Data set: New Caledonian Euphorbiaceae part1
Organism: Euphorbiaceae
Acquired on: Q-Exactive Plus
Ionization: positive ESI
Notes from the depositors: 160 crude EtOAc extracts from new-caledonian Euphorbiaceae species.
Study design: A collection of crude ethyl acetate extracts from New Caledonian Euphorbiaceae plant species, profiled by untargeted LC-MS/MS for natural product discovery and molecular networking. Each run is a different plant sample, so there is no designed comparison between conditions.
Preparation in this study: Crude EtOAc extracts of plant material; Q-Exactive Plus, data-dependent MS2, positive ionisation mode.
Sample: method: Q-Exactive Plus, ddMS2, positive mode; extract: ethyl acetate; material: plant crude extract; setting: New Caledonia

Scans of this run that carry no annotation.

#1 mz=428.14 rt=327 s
m/z: 189.127,209.081,210.084,231.063,232.066
intensity: 8,13,3,100,21

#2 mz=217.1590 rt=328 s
m/z: 119.086,133.102,147.081,149.096,161.097,175.112,176.116,188.120,189.128,217.159
intensity: 3,3,11,4,5,33,3,10,17,100

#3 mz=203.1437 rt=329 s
m/z: 84.960,95.086,105.070,119.086,133.101,147.081,147.117,161.096,175.112,203.144
intensity: 5,3,3,4,5,24,3,18,3,100

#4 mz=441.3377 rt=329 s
m/z: 95.086,121.102,147.081,201.128,203.144,204.147,205.160,217.160,423.328,441.338
intensity: 6,6,7,7,100,9,6,19,7,14

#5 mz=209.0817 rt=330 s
m/z: 105.070,117.960,135.080,161.059,163.075,167.070,179.070,191.070,192.073,209.081
intensity: 5,11,4,23,3,5,14,100,7,58

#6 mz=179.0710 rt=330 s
m/z: 63.905,81.034,91.055,93.070,119.049,123.081,133.065,151.075,155.974,179.070
intensity: 12,14,26,10,17,27,25,90,24,100

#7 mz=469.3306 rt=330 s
m/z: 95.086,105.070,107.086,119.085,135.117,147.117,163.148,189.164,191.143,203.143
intensity: 75,68,68,68,100,70,70,87,68,76

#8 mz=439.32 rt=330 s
m/z: 95.086,119.086,121.101,133.101,159.117,187.148,201.127,203.143,215.143,439.321
intensity: 63,51,56,50,48,53,100,51,54,79

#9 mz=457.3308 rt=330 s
m/z: 95.086,107.086,109.101,119.086,121.101,177.127,189.163,201.127,203.143,219.138
intensity: 100,75,96,78,96,66,95,69,88,94

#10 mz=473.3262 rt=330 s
m/z: 95.086,109.101,121.101,177.127,190.135,191.143,203.143,204.150,205.159,231.138
intensity: 47,36,42,57,41,50,100,43,43,36

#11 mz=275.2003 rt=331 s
m/z: 81.070,91.054,93.070,95.086,105.070,119.086,133.101,145.101,147.117,275.200
intensity: 40,52,30,30,85,73,100,30,66,82

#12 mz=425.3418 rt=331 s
m/z: 95.086,107.086,109.101,119.086,121.101,131.086,175.148,187.148,201.164,203.143
intensity: 24,16,16,17,18,54,17,100,36,15

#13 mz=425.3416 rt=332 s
m/z: 95.086,119.086,121.101,131.086,159.117,175.148,187.148,188.151,201.164,213.164
intensity: 26,21,19,53,23,27,100,25,40,26

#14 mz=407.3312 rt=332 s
m/z: 95.086,107.086,119.086,121.101,145.101,159.117,187.148,201.164,203.143,215.179
intensity: 37,23,27,23,28,24,100,79,28,23

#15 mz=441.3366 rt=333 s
m/z: 63.970,95.086,109.101,119.086,121.101,159.117,203.143,205.159,217.159,423.327
intensity: 14,18,14,14,17,14,100,32,30,22

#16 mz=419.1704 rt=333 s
m/z: 167.070,168.078,299.127,330.109,335.149,345.132,359.149,369.133,373.129,377.160
intensity: 87,44,23,23,100,37,76,28,24,80

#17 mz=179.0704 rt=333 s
m/z: 81.034,91.055,93.070,119.049,123.081,133.065,137.060,151.075,155.975,179.071
intensity: 13,31,13,17,28,25,9,91,23,100

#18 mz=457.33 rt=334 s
m/z: 63.977,95.086,109.102,119.086,123.081,145.101,159.117,215.143,233.154,457.332
intensity: 40,52,35,33,100,36,38,62,45,33

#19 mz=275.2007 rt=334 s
m/z: 79.055,91.055,93.070,105.070,107.086,119.086,133.101,147.117,149.096,275.201
intensity: 43,46,48,84,54,89,100,74,74,97

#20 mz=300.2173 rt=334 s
m/z: 67.055,69.070,81.070,95.086,107.086,121.101,135.117,137.133,177.164,205.159
intensity: 35,32,68,83,46,100,43,48,75,32

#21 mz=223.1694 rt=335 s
m/z: 67.055,69.071,79.055,81.070,93.070,95.086,107.086,109.102,121.101,177.164
intensity: 78,53,48,100,72,100,59,37,89,48

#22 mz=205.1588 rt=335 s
m/z: 67.055,81.070,93.070,95.086,107.086,121.101,131.086,145.101,187.148,205.159
intensity: 32,36,29,29,31,48,33,29,42,100

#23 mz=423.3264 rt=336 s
m/z: 95.086,109.102,121.101,159.117,165.127,187.148,199.148,203.143,217.159,423.327
intensity: 75,59,72,69,83,81,53,100,83,67

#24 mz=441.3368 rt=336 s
m/z: 95.086,107.086,109.102,121.101,133.101,165.127,189.164,203.143,205.159,217.159
intensity: 50,40,42,49,37,83,39,100,39,43

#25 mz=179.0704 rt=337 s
m/z: 63.929,81.034,91.055,93.070,119.049,123.081,133.065,151.075,155.974,179.070
intensity: 11,14,27,14,16,24,21,83,22,100

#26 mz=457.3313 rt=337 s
m/z: 95.086,107.086,119.086,121.101,123.080,161.132,177.127,205.159,221.153,233.153
intensity: 66,45,47,73,44,48,68,62,75,100

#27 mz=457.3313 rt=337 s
m/z: 95.086,109.101,121.101,161.132,177.127,179.143,203.143,221.153,233.153,457.331
intensity: 45,41,59,40,63,39,51,69,100,47

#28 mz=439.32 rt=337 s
m/z: 95.086,97.101,119.086,121.101,123.080,159.116,201.163,219.138,233.153,439.320
intensity: 80,100,60,60,64,63,62,61,87,70

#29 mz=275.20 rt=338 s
m/z: 67.055,79.055,81.070,91.055,93.070,105.070,119.086,133.101,147.117,275.201
intensity: 31,30,41,47,44,83,65,91,67,100

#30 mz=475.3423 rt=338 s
m/z: 95.086,97.102,123.081,177.128,201.164,205.159,215.143,233.154,439.321,457.333
intensity: 10,11,11,14,11,10,13,100,11,11

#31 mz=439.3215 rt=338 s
m/z: 95.086,97.102,121.101,123.081,133.101,201.164,203.143,219.138,233.154,439.320
intensity: 57,100,47,55,41,48,49,58,72,40

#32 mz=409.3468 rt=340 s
m/z: 95.086,107.086,109.101,121.101,149.132,163.148,175.148,177.164,203.179,205.159
intensity: 71,52,39,58,59,38,40,82,100,73

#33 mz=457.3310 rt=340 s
m/z: 95.086,97.101,119.086,121.101,177.127,179.142,203.143,221.154,233.153,457.331
intensity: 42,32,28,33,72,31,37,43,100,42

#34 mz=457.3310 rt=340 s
m/z: 95.086,97.101,121.101,123.080,177.127,179.143,203.143,221.153,233.153,457.331
intensity: 43,36,38,34,65,30,34,41,100,35

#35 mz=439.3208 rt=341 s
m/z: 95.086,97.102,119.086,123.081,159.117,189.164,201.164,219.138,233.154,439.321
intensity: 42,100,31,46,31,43,37,56,57,38

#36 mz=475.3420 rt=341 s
m/z: 95.086,97.101,123.080,177.127,201.163,205.158,215.143,233.153,439.320,457.331
intensity: 9,13,10,16,13,9,13,100,10,12

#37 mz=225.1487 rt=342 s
m/z: 57.034,67.055,69.071,81.034,81.070,83.050,95.050,123.117,151.112,225.148
intensity: 31,68,59,89,100,24,59,32,37,53

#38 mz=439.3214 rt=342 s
m/z: 95.086,97.102,109.102,121.101,123.081,133.101,203.143,219.138,233.154,439.321
intensity: 59,100,43,45,53,40,47,53,58,50

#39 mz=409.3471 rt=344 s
m/z: 95.086,107.086,109.101,121.101,149.132,163.148,175.148,177.164,203.179,205.159
intensity: 66,46,36,48,52,38,38,67,100,57

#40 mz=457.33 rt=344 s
m/z: 95.086,109.101,119.085,121.101,123.080,177.127,203.143,221.154,233.154,457.331
intensity: 61,43,40,48,34,74,47,42,100,48

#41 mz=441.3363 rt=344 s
m/z: 95.086,109.101,133.101,147.080,201.127,203.143,204.146,217.159,423.325,441.336
intensity: 4,4,4,12,8,100,9,12,5,19

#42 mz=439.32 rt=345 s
m/z: 95.086,109.101,119.086,121.101,123.080,133.101,159.117,189.164,203.143,439.320
intensity: 41,35,34,31,33,30,28,34,100,52

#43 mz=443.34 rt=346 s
m/z: 147.080,148.084,202.131,203.143,204.146,205.148,217.159,218.162,424.329,443.343
intensity: 19,11,7,99,100,10,9,10,7,7

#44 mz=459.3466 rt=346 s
m/z: 57.071,69.070,83.086,95.086,109.101,123.117,125.133,133.101,203.143,299.200
intensity: 27,100,34,23,17,11,60,13,14,15

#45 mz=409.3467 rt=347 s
m/z: 95.086,107.086,109.101,121.101,149.132,163.148,175.148,177.164,203.179,205.159
intensity: 77,63,45,58,64,41,44,82,100,66

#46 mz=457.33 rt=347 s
m/z: 95.086,107.086,109.101,119.086,121.101,135.117,161.132,205.159,221.154,233.153
intensity: 100,71,69,64,94,63,68,69,78,89

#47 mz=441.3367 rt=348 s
m/z: 63.976,109.101,147.080,189.128,201.127,203.143,204.146,217.158,423.326,441.337
intensity: 4,4,13,4,7,100,9,10,5,13

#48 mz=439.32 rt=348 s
m/z: 95.086,107.086,109.101,119.086,121.101,145.101,187.148,201.128,215.143,439.320
intensity: 58,43,45,53,43,49,71,58,100,96

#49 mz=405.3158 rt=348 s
m/z: 107.086,119.086,145.101,171.117,183.117,185.132,187.148,199.148,201.164,405.315
intensity: 21,22,30,39,51,85,85,100,41,22

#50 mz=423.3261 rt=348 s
m/z: 95.086,107.086,109.101,121.101,175.148,185.132,187.148,189.163,201.164,203.143
intensity: 82,83,74,88,77,80,93,69,76,100

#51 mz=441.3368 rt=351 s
m/z: 109.101,121.101,135.117,147.080,177.127,201.127,203.143,204.146,205.159,217.159
intensity: 7,8,8,18,9,18,100,8,9,9

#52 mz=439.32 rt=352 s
m/z: 95.086,107.086,109.101,121.101,133.101,135.117,201.127,203.143,215.143,439.321
intensity: 37,28,33,33,28,38,41,100,26,42

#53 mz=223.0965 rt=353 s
m/z: 117.070,145.065,155.975,177.091,177.956,181.086,190.062,205.086,206.089,223.096
intensity: 5,4,10,15,7,18,4,100,8,82

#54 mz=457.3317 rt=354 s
m/z: 95.086,107.086,109.101,119.086,121.101,135.117,147.117,159.117,175.148,205.159
intensity: 68,44,79,45,100,57,40,43,45,67

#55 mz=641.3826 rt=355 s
m/z: 63.936,75.890,77.010,187.037,209.082,477.334,597.392,598.392,641.383
intensity: 76,4,4,97,6,7,52,5,100

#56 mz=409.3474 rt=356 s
m/z: 95.086,107.086,109.101,121.101,135.117,149.133,175.148,177.164,187.148,203.180
intensity: 100,85,70,100,81,64,76,79,86,89

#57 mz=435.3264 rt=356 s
m/z: 95.086,107.086,119.086,121.101,123.117,135.117,175.148,201.164,389.321,435.327
intensity: 65,57,57,57,100,55,65,84,66,63

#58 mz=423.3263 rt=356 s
m/z: 63.980,95.086,107.086,109.102,121.102,133.101,175.148,189.164,201.164,203.143
intensity: 66,86,67,76,89,71,96,100,96,77

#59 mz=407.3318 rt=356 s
m/z: 69.071,81.071,95.086,107.086,121.101,135.117,157.101,187.148,213.164,407.332
intensity: 39,40,56,53,63,65,42,100,41,56

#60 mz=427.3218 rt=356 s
m/z: 83.086,95.086,107.086,109.102,119.086,121.101,133.101,175.148,177.164,189.164
intensity: 80,67,66,43,77,100,59,85,48,39

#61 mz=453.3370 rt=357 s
m/z: 95.086,107.086,119.086,121.101,133.101,135.117,161.133,175.149,201.164,203.180
intensity: 77,82,65,74,62,100,60,61,88,89

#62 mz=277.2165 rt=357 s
m/z: 67.055,69.071,79.055,81.034,81.070,93.070,95.050,95.086,107.086,277.217
intensity: 73,63,61,59,80,100,56,43,61,46

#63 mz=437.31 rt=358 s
m/z: 95.086,107.086,109.102,119.086,121.102,133.102,159.118,171.118,201.129,437.304
intensity: 67,66,83,61,77,62,70,70,64,100

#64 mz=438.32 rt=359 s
m/z: 95.087,107.087,109.102,121.102,159.118,171.118,201.129,215.145,423.293,438.314
intensity: 76,73,88,79,79,83,74,78,91,100

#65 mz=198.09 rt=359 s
m/z: 91.055,119.050,123.082,133.066,137.061,151.077,152.080,155.071,179.072,180.075
intensity: 3,3,5,5,3,46,9,16,100,22

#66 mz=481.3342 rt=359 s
m/z: 63.974,187.112,189.165,199.113,201.128,202.132,203.144,215.144,216.147,481.329
intensity: 10,8,12,7,100,9,6,68,7,6

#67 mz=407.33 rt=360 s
m/z: 95.086,107.086,109.102,121.102,145.101,159.117,187.148,201.164,229.196,407.331
intensity: 18,14,13,15,20,17,100,50,20,16

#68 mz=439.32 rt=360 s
m/z: 95.086,107.086,109.102,119.086,121.102,159.117,187.148,201.128,203.144,215.143
intensity: 41,43,38,40,37,31,39,32,100,35

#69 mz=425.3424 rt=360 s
m/z: 95.086,119.086,121.102,133.101,149.133,163.148,175.148,177.164,187.148,189.164
intensity: 74,69,62,69,75,66,73,80,100,83

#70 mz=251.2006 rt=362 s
m/z: 95.086,109.102,125.096,133.101,159.117,173.133,187.148,189.164,215.180,251.201
intensity: 42,24,19,100,55,38,31,39,40,21

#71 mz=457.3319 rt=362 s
m/z: 95.086,109.102,121.101,177.127,179.143,203.143,219.138,221.154,233.154,457.332
intensity: 48,41,60,63,36,37,94,63,100,67

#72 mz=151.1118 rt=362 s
m/z: 67.055,69.071,81.034,81.070,83.050,93.070,95.050,109.065,133.101,151.112
intensity: 34,100,87,52,32,24,80,24,33,74

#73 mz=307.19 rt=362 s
m/z: 67.055,69.071,79.055,81.034,81.070,95.050,151.112,157.016,243.174,261.185
intensity: 45,81,32,100,47,72,47,58,59,35

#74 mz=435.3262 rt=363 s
m/z: 69.071,119.086,159.117,175.148,201.164,213.164,215.179,379.263,389.320,435.326
intensity: 55,35,42,91,38,68,36,41,35,100

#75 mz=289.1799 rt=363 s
m/z: 69.070,93.070,95.049,121.065,173.096,187.112,201.091,211.005,243.174,271.169
intensity: 14,16,18,100,30,17,15,18,33,16

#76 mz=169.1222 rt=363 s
m/z: 55.055,67.055,69.070,81.034,81.070,95.050,109.101,123.117,151.112,169.122
intensity: 7,40,15,8,100,11,9,67,8,7

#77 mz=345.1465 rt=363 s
m/z: 56.965,67.055,95.086,151.076,177.022,182.995,184.974,195.033,213.043,236.737
intensity: 28,3,5,4,19,7,6,100,45,4

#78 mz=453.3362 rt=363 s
m/z: 95.086,121.101,165.127,173.133,175.148,177.164,187.148,201.164,213.164,407.331
intensity: 46,49,100,48,67,44,77,45,60,47

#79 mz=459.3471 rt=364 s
m/z: 95.086,97.102,125.096,145.101,159.117,199.148,201.164,217.159,243.175,441.336
intensity: 13,100,18,16,12,13,23,59,14,18

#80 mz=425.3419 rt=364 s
m/z: 95.086,119.086,121.101,133.101,149.133,163.148,175.148,177.164,187.148,189.164
intensity: 72,73,59,62,71,72,82,88,100,79

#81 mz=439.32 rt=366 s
m/z: 95.086,107.086,119.086,121.101,149.133,187.112,187.148,201.127,203.143,439.318
intensity: 44,41,39,44,37,100,42,74,78,40

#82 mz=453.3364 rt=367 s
m/z: 95.086,107.086,109.101,119.086,121.101,165.127,173.133,175.148,187.148,201.164
intensity: 88,62,61,69,74,100,62,73,92,62

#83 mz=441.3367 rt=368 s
m/z: 95.086,109.102,121.101,159.117,173.133,187.148,203.143,205.159,217.159,441.337
intensity: 32,27,29,22,22,24,100,35,57,25

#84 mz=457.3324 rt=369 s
m/z: 63.941,95.086,107.086,109.102,121.101,133.101,135.117,175.148,205.159,332.235
intensity: 27,25,20,22,20,17,19,17,22,100

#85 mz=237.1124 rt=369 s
m/z: 177.055,178.062,191.070,191.107,195.102,209.081,219.102,220.105,222.089,237.112
intensity: 6,9,22,7,26,44,100,9,9,84

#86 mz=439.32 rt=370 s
m/z: 95.086,107.086,121.101,133.101,135.117,159.117,187.148,201.164,203.143,439.318
intensity: 100,64,66,65,76,62,97,66,70,73

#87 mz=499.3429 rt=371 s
m/z: 95.086,121.101,123.081,145.101,159.117,177.127,201.164,215.143,221.153,233.154
intensity: 58,53,58,43,48,55,43,48,45,100

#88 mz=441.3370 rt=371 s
m/z: 119.086,121.101,175.148,189.164,191.143,201.164,203.143,205.159,217.159,423.326
intensity: 16,14,17,18,12,19,100,33,45,20

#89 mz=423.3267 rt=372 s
m/z: 95.086,109.102,121.101,159.117,187.148,201.164,203.143,205.159,217.159,423.327
intensity: 52,38,45,39,50,36,100,51,65,52

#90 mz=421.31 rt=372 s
m/z: 95.086,109.101,121.101,133.101,159.117,173.132,187.148,201.127,201.164,215.143
intensity: 16,15,16,19,20,22,45,100,15,57

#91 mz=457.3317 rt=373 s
m/z: 63.943,95.086,107.086,109.102,119.086,121.101,217.123,219.138,233.154,457.330
intensity: 13,22,15,18,15,16,13,42,16,100

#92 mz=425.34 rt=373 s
m/z: 95.086,107.086,109.101,119.086,121.101,133.101,135.117,161.132,187.148,201.164
intensity: 100,74,69,66,76,58,62,64,71,58

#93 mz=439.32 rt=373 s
m/z: 95.086,107.086,109.101,123.081,133.101,187.148,201.127,203.179,215.143,233.154
intensity: 88,54,52,83,55,79,100,59,52,52

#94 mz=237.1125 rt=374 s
m/z: 53.039,77.039,79.055,91.055,93.070,95.050,105.045,121.065,219.102,237.112
intensity: 8,5,100,70,60,26,10,26,6,5

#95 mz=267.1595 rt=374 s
m/z: 67.055,69.071,79.055,81.034,81.070,83.050,95.050,133.101,151.112,194.009
intensity: 37,68,21,100,52,29,80,22,51,21

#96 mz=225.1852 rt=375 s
m/z: 55.055,57.071,67.055,69.071,81.070,83.086,95.086,97.102,109.102,123.117
intensity: 17,15,40,32,76,20,100,19,68,34

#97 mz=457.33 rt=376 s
m/z: 95.086,107.086,109.102,121.101,133.101,135.117,177.127,187.148,219.139,457.331
intensity: 59,61,48,70,41,45,39,38,45,100

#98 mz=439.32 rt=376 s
m/z: 95.086,107.086,109.101,119.086,121.101,133.101,187.148,201.128,203.143,439.320
intensity: 91,62,59,61,70,60,70,69,100,83

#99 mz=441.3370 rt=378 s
m/z: 95.086,107.086,109.102,121.101,133.101,175.148,187.148,201.164,203.143,423.325
intensity: 73,55,67,61,54,87,90,56,100,84

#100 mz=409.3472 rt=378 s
m/z: 95.086,107.086,109.101,121.101,163.148,177.164,187.148,189.164,203.180,269.226
intensity: 100,65,70,70,94,66,64,100,68,70

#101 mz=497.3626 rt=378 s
m/z: 95.086,119.086,121.101,135.117,147.117,175.148,187.148,189.163,215.179,229.195
intensity: 100,36,35,36,38,39,40,41,36,48

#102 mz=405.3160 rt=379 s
m/z: 95.086,109.102,121.102,145.101,171.117,183.117,185.133,187.148,199.148,201.164
intensity: 18,20,20,19,30,49,100,69,95,36

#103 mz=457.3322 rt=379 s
m/z: 95.086,107.086,109.102,119.086,121.102,133.102,137.132,159.117,187.148,215.180
intensity: 89,67,78,54,85,59,71,53,79,100

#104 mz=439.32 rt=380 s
m/z: 81.071,95.086,107.086,109.102,119.086,121.102,135.117,187.148,203.143,439.320
intensity: 57,100,85,69,56,59,55,57,61,100

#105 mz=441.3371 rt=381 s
m/z: 95.086,107.086,109.102,119.086,121.101,175.148,203.143,205.159,217.159,441.337
intensity: 66,50,58,52,71,52,79,72,100,89

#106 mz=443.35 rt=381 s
m/z: 63.923,95.086,107.086,109.101,121.102,133.101,161.132,187.148,201.164,205.159
intensity: 54,68,54,70,72,58,57,80,56,100

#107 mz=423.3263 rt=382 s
m/z: 95.086,121.101,133.101,159.117,175.148,187.148,201.164,203.143,217.159,423.326
intensity: 48,47,40,40,42,62,48,100,100,47

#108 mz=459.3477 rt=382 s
m/z: 97.102,145.101,159.117,201.164,203.143,205.159,217.159,243.174,441.337,459.345
intensity: 45,30,20,22,23,20,100,20,29,31

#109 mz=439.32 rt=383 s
m/z: 95.086,109.101,119.086,121.101,133.101,151.075,159.117,187.148,193.123,439.317
intensity: 100,81,67,86,85,73,82,82,68,93

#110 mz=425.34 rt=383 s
m/z: 95.086,109.101,119.086,131.086,163.148,173.132,187.148,188.155,189.164,201.164
intensity: 29,28,23,36,22,42,100,28,27,32

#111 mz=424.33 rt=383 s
m/z: 95.086,107.086,109.101,119.086,121.101,175.148,187.148,201.164,203.143,217.159
intensity: 51,41,37,45,41,45,72,49,100,94

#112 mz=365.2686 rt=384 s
m/z: 67.055,69.070,79.055,81.070,93.070,95.086,107.086,121.101,133.101,135.117
intensity: 52,33,71,91,100,67,83,68,33,54

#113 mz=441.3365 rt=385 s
m/z: 95.086,175.148,187.148,201.164,203.143,205.159,206.162,219.174,423.327,441.336
intensity: 8,7,11,7,11,100,7,10,7,19

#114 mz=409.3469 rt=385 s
m/z: 95.086,107.086,109.101,121.101,149.133,163.148,177.164,187.148,189.164,203.179
intensity: 96,53,62,59,58,64,59,65,100,74

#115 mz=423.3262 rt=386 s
m/z: 95.086,107.086,109.101,121.101,175.148,187.148,201.164,203.143,217.159,423.326
intensity: 41,41,37,41,45,66,43,46,53,100

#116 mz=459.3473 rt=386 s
m/z: 95.086,97.102,107.086,109.101,145.101,201.165,203.143,217.159,441.336,459.347
intensity: 27,44,35,33,27,30,28,100,34,32

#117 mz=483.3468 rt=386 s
m/z: 133.101,147.080,175.148,187.148,201.127,203.143,204.146,213.163,217.158,483.354
intensity: 4,23,4,5,14,100,8,4,8,4

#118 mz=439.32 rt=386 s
m/z: 95.086,107.086,121.101,135.117,147.117,189.164,201.164,203.143,301.180,439.317
intensity: 95,79,75,76,100,82,79,72,73,70
